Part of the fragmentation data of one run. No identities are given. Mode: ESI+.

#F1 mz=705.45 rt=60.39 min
strong (>30%): 184.060 392.346 393.351 687.692
medium (5-30%): 313.290 314.330 564.569 647.737 669.802 686.749 688.549
weak (<5%): 185.040 364.277 365.278 587.594 645.699 649.629 663.378

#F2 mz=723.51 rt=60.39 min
strong (>30%): 184.073 185.077 371.045 372.049 373.042 667.482
medium (5-30%): 146.982 176.151 186.077 299.270 299.882 300.050 340.003 529.409 552.329 608.385 611.418 664.463

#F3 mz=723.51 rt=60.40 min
strong (>30%): 184.043 371.060 372.092 373.022 664.561 667.481 705.786 706.611
medium (5-30%): 185.114 186.152 340.235 452.411 576.612 599.618 608.472 663.569 678.661 704.743

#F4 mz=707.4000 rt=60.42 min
strong (>30%): 184.015 321.987 351.321 689.834 690.446
medium (5-30%): 333.318 337.270 651.511 688.773
weak (<5%): 185.115 338.363 352.085 393.341 394.348 395.341 421.423 672.650 688.092

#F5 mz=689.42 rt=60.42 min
strong (>30%): 577.378 633.440
medium (5-30%): 521.314
weak (<5%): 95.085 184.073 576.368 632.424

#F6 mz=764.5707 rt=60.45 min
strong (>30%): 102.127 184.073
medium (5-30%): 185.076 186.077
weak (<5%): 124.999 262.253 292.299 293.304 294.316 295.317 579.537

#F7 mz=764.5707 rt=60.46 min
strong (>30%): 184.028 579.585
medium (5-30%): 185.033 186.122 378.402 508.317 584.683 623.640 721.664 746.863
weak (<5%): 294.306 295.356 404.448 577.560 578.556 639.784 745.943 747.654

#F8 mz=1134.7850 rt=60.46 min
strong (>30%): 309.278
medium (5-30%): 120.957 161.914 177.106 204.810 310.283 352.214 354.660 495.250 529.775 537.103 745.515 764.607 801.651 1045.780

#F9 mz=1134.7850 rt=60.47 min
strong (>30%): 630.596 1116.733
medium (5-30%): 309.157 648.668 792.782 810.670 954.767 972.706
weak (<5%): 566.527 567.644 612.664 686.573 971.410 1104.899

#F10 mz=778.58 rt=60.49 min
strong (>30%): 184.073 387.288
medium (5-30%): 185.077 294.315 389.304 392.291 735.526
weak (<5%): 93.069 95.085 119.085 121.101 164.008 186.077 264.268 361.273 615.570 637.550 734.514

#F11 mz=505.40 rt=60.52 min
strong (>30%): 487.564
medium (5-30%): 109.140 123.074 137.149 151.134 193.212 253.316 295.246 323.395 365.443 379.464 407.440 421.480 447.524 469.518 486.667 488.475
weak (<5%): 393.383

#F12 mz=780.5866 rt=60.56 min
strong (>30%): 389.385 390.343 392.290
medium (5-30%): 639.578 762.605
weak (<5%): 294.330 364.315 392.976 417.364 512.391

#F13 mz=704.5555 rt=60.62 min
strong (>30%): 392.323
medium (5-30%): 686.635
weak (<5%): 364.300 393.027

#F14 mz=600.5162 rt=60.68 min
strong (>30%): 383.326 439.408
medium (5-30%): 411.362
weak (<5%): 355.274 383.995 467.415 582.600 583.531

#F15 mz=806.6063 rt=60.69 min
strong (>30%): 91.054 93.069 95.085 105.069 107.085 119.085 121.101 184.073 292.299 320.331 389.304 417.335
medium (5-30%): 109.101 133.101 135.117 185.076 390.277 418.307

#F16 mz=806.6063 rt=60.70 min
strong (>30%): 389.342 390.287 417.449 418.321
medium (5-30%): 416.357 665.617 788.672
weak (<5%): 184.064 292.317 364.264 391.301 419.282 420.308 444.339 468.345 748.774 762.653 787.972

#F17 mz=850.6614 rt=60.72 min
strong (>30%): 184.061
medium (5-30%): 255.209 667.635 709.678 791.638
weak (<5%): 185.083 480.572 665.617 708.733 790.990 832.771

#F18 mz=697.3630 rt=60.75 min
strong (>30%): 323.308 340.075 680.287
medium (5-30%): 305.320 679.148
weak (<5%): 323.948 677.699

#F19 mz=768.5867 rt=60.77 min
strong (>30%): 364.282 378.268 390.265 391.305 627.587 750.621
medium (5-30%): 184.049 379.299 404.325 405.359 406.300 709.511 725.560
weak (<5%): 376.362 392.246 393.296 613.605 751.464

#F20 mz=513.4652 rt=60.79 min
strong (>30%): 173.096 201.127 513.465
medium (5-30%): 219.137 243.174
weak (<5%): 177.091 187.111

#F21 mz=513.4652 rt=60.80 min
strong (>30%): 201.136
medium (5-30%): 173.119 202.154 219.171 243.174 495.515 496.561
weak (<5%): 145.094 158.091 187.198 203.188 217.265 261.205 457.358 470.416 478.568 494.825

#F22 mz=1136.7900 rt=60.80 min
strong (>30%): 309.278 310.281
medium (5-30%): 184.072 227.200 262.260 269.706 283.263 305.187 311.295 330.272 379.425 632.621 650.618 710.784 729.116 750.030 805.833 952.988

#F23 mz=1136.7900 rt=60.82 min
strong (>30%): 650.688 974.898 1118.840
medium (5-30%): 309.271 630.716 631.805 632.689 812.721 956.887 974.211
weak (<5%): 310.275 651.422 762.426 822.849 1106.775 1119.764

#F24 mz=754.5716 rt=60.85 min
strong (>30%): 392.257
medium (5-30%): 363.321 364.277 736.605
weak (<5%): 392.965 613.577

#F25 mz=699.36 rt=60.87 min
strong (>30%): 323.354 325.352 681.748 682.437
medium (5-30%): 305.367 340.046 340.985 342.065 425.495 426.506 440.433 454.474 475.418 523.580 568.845 643.003 643.657 680.572

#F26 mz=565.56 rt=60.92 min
strong (>30%): 281.295 282.279 299.305 309.326 310.310 327.336
medium (5-30%): 565.566
weak (<5%): 267.267 547.557

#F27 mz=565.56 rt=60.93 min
strong (>30%): 309.378 327.386
medium (5-30%): 282.291 299.367 310.307 547.628 548.652
weak (<5%): 509.321 546.762

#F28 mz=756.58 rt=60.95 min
strong (>30%): 390.341 392.330 393.343 394.309 615.600 738.671
medium (5-30%): 363.311 364.300 365.333 367.360 418.327 737.887
weak (<5%): 339.292 697.485

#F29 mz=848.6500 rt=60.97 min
strong (>30%): 184.064 707.679
medium (5-30%): 663.749 788.636 789.665
weak (<5%): 526.367

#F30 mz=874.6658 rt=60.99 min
strong (>30%): 184.060 689.732
medium (5-30%): 733.739 815.782
weak (<5%): 564.601 687.774 689.031 691.710 814.698 856.891

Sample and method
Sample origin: Homo sapiens
Acquired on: LTQ Orbitrap Velos
Preparation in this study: MPLEx chloroform/methanol extraction, lipid (organic) phase analysed by LC-MS/MS on LTQ Orbitrap Velos, HSS T3 column, positive mode.
Material: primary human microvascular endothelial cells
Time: 12 h
Extract: MPLEx chloroform phase (lipids)
Treatment: icMERS-CoV infection
Method: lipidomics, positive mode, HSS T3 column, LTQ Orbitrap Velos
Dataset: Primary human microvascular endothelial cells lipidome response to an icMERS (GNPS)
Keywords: omics, lipidomics, MERS-CoV
